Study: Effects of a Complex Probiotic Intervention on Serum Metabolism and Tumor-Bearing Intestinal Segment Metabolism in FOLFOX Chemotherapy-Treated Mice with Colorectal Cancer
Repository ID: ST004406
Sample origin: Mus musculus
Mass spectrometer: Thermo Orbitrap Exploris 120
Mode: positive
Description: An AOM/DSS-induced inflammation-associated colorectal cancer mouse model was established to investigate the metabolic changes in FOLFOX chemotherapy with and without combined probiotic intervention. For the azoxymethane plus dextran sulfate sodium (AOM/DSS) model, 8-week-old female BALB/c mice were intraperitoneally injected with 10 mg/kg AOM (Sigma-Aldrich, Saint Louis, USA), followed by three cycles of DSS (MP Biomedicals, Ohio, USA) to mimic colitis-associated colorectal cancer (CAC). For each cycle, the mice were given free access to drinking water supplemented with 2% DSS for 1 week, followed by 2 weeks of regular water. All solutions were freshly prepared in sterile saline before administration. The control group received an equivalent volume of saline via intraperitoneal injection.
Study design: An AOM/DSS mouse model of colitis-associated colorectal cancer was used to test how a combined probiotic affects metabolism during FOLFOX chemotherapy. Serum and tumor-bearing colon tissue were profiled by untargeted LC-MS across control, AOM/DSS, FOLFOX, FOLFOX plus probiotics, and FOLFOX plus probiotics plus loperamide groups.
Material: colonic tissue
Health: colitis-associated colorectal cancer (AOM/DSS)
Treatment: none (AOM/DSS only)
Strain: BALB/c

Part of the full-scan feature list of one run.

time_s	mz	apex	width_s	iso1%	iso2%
91	774.540	9.7e5	25	-	-
91	716.522	9.5e5	27	-	-
91	796.583	8.6e5	29	-	-
91	790.539	7.7e5	26	53	-
91	780.589	7.0e5	26	45	-
91	902.574	5.7e5	24	-	-
91	773.528	5.6e5	27	-	-
91	700.527	4.2e5	28	-	-
91	388.226	4.0e5	3	-	-
91	797.528	2.6e5	21	-	-
91	770.509	2.5e5	19	-	-
91	826.564	2.4e5	23	-	-
91	85.395	2.2e5	27	-	-
91	385.378	1.9e5	5	-	-
91	80.503	1.7e5	25	-	-
91	786.480	1.5e5	18	-	-
91	788.515	1.5e5	9	-	-
91	722.511	1.4e5	23	-	-
91	904.583	1.4e5	24	-	-
91	734.655	1.3e5	6	-	-
91	160.061	1.2e5	21	-	-
91	166.072	1.7e6	5	6	-
91	703.545	5.7e5	24	-	-
91	737.579	4.4e5	29	-	-
91	538.351	1.8e5	5	-	-
92	706.538	1.1e6	28	45	-
92	747.609	8.0e5	25	-	-
92	446.325	3.2e5	7	31	-
92	178.071	2.7e5	38	-	-
92	738.543	2.2e5	30	-	-
92	584.473	1.8e5	67	-	-
92	730.536	1.4e5	19	-	-
93	772.525	1.1e6	26	-	-
93	163.050	7.4e5	34	-	-
93	796.525	4.8e5	22	-	-
93	164.057	4.4e5	6	-	-
93	538.519	3.8e5	28	-	-
93	790.623	3.5e5	28	-	-
93	113.046	3.2e5	27	-	-
93	764.605	2.7e5	28	-	-
93	126.066	2.5e5	9	-	-
93	139.914	2.4e5	11	-	-
93	800.551	2.0e5	25	-	-
93	365.134	1.9e5	7	-	-
93	131.081	1.4e5	22	-	-
93	882.548	1.3e5	22	-	-
93	738.504	1.2e5	21	-	-
93	89.071	1.2e5	25	-	-
93	83.060	2.2e6	22	-	-
93	265.154	1.7e6	5	16	-
93	136.062	1.2e6	23	-	-
93	756.551	1.2e6	27	60	-
93	594.376	6.7e5	9	28	-
93	421.247	5.8e5	4	-	-
93	412.342	5.2e5	6	36	-
93	806.509	4.6e5	26	63	-
93	719.541	4.5e5	27	-	-
93	376.189	3.2e5	5	-	-
93	468.345	3.2e5	5	-	-
93	706.573	1.7e5	11	-	-
93	193.145	1.7e5	56	-	-
93	148.039	1.4e5	30	-	-
93	804.492	1.4e5	23	-	-
93	705.560	1.4e5	17	-	-
94	155.054	1.9e6	3	-	-
94	171.028	7.0e5	4	-	-
94	794.566	5.9e5	27	-	-
94	729.561	3.7e5	21	-	-
94	90.066	3.5e5	3	-	-
94	271.092	3.2e5	4	-	-
94	701.530	2.0e5	23	-	-
94	478.329	1.7e5	4	-	-
94	782.512	1.3e5	18	-	-
94	263.142	1.6e6	8	13	-
94	90.409	8.9e5	3	-	-
94	717.526	4.5e5	26	-	-
94	730.573	4.0e5	22	-	-
94	90.184	4.0e5	6	-	-
94	727.544	3.5e5	21	-	-
94	123.988	2.9e5	3	-	-
94	143.995	2.5e5	5	-	-
94	201.937	2.0e5	3	-	-
94	185.963	1.8e5	3	-	-
94	839.698	1.8e5	6	59	-
94	791.629	1.4e5	21	-	-
94	674.511	1.3e5	21	-	-
95	763.603	9.9e5	31	-	-
95	808.638	4.2e5	7	-	-
95	704.555	3.6e5	23	-	-
95	318.181	2.7e5	5	-	-
95	827.700	2.2e5	5	-	-
95	315.264	2.1e5	4	-	-
95	608.392	1.8e5	12	-	-
95	814.532	1.5e5	18	-	-
95	85.029	1.4e5	3	-	-
96	702.542	1.3e6	25	-	-
96	90.297	7.7e5	3	-	-
96	422.326	7.1e5	6	31	-
96	748.580	4.4e5	28	-	-
96	191.118	3.0e5	5	-	-
